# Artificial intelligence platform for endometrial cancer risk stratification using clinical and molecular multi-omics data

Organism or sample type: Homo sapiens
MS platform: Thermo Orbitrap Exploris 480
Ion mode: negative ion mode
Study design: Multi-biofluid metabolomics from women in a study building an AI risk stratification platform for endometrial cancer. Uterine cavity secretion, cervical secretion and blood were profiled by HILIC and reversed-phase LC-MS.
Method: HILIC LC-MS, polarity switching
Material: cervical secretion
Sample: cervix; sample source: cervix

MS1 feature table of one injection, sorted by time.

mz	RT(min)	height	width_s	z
306.910	7.04	1.7e5	5	-
216.919	7.04	1.5e5	5	-
382.869	7.04	1.5e5	4	-
464.872	7.04	1.5e5	4	-
358.840	7.04	1.2e5	3	-
224.906	7.04	1.2e5	5	-
727.962	7.04	1.2e5	5	-
380.926	7.04	1.2e5	5	-
544.932	7.04	1.1e5	3	-
260.873	7.05	1.6e6	5	-
216.910	7.05	7.2e5	5	-
178.963	7.05	6.6e5	5	-
322.941	7.05	5.8e5	5	-
650.954	7.05	2.1e5	5	-
98.964	7.05	2.1e5	5	-
380.823	7.05	2.0e5	3	-
484.808	7.05	1.8e5	3	-
402.804	7.05	1.8e5	3	-
716.925	7.05	1.5e5	6	-
262.869	7.05	1.5e5	4	-
194.927	7.05	1.4e5	3	-
626.934	7.05	1.2e5	5	-
120.938	7.05	1.2e5	5	-
75.009	7.06	1.0e6	7	-
634.922	7.06	1.7e5	5	-
752.891	7.06	1.7e5	5	-
244.167	7.08	1.5e5	8	-
255.060	7.09	5.5e5	9	1
233.078	7.09	4.0e5	13	-
215.067	7.10	9.8e5	11	1
606.075	7.10	6.2e5	6	1
628.056	7.10	2.7e5	5	-
668.978	7.10	1.7e5	15	-
282.039	7.10	1.5e5	5	-
441.048	7.10	1.1e5	8	-
277.042	7.11	4.8e5	9	1
359.045	7.11	1.9e5	7	-
78.959	7.12	3.7e5	8	-
563.124	7.12	1.6e5	9	-
950.929	7.12	1.5e5	16	-
856.945	7.12	1.4e5	15	-
753.938	7.12	1.2e5	5	-
868.926	7.14	1.7e5	11	-
110.985	7.14	1.7e5	18	-
815.944	7.14	1.4e5	15	-
827.923	7.14	1.2e5	10	-
129.019	7.15	2.9e5	3	-
85.030	7.15	2.6e5	10	-
325.114	7.15	2.1e5	7	-
709.979	7.15	1.9e5	18	-
750.980	7.15	1.3e5	17	-
844.965	7.16	2.7e5	12	1
897.947	7.16	1.1e5	11	2
103.040	7.17	1.1e6	7	-
134.047	7.17	6.0e5	110	-
173.009	7.17	3.0e5	7	-
774.940	7.17	1.5e5	13	-
75.009	7.18	1.2e6	5	-
129.020	7.18	3.3e5	4	-
256.131	7.18	1.9e5	7	-
721.959	7.18	1.7e5	14	-
127.001	7.20	4.7e5	13	-
78.959	7.21	4.8e5	5	-
73.030	7.22	5.8e5	8	-
117.929	7.22	5.4e5	5	-
803.963	7.24	1.9e5	13	-
627.976	7.24	1.4e5	15	-
274.105	7.24	1.3e5	5	-
307.115	7.26	1.3e5	7	-
346.056	7.27	2.1e5	14	-
80.917	7.29	6.2e5	6	-
565.048	7.29	5.3e5	6	1
117.929	7.29	4.8e5	3	-
587.030	7.29	1.6e5	6	-
73.030	7.31	6.0e5	5	-
333.060	7.32	7.2e5	6	1
103.004	7.32	1.1e5	126	-
545.173	7.33	1.9e5	9	1
587.184	7.33	1.7e5	8	-
78.919	7.35	6.1e5	3	-
566.124	7.35	2.5e5	10	1
141.010	7.36	2.2e5	11	-
313.066	7.37	2.1e6	5	1
335.048	7.37	1.1e6	5	1
357.030	7.37	8.6e5	5	1
73.030	7.37	5.7e5	3	-
439.033	7.37	5.3e5	5	1
143.916	7.37	4.1e5	10	-
521.036	7.37	3.8e5	5	1
685.042	7.37	2.7e5	5	-
603.039	7.37	2.4e5	6	1
247.094	7.37	2.3e5	5	-
273.073	7.37	1.8e5	5	-
791.007	7.37	1.3e5	5	-
632.205	7.37	1.3e5	23	-
329.031	7.38	1.7e6	6	1
75.009	7.38	1.1e6	10	-
103.040	7.38	1.1e6	13	-
540.054	7.38	6.2e5	6	1
351.012	7.38	4.9e5	6	1
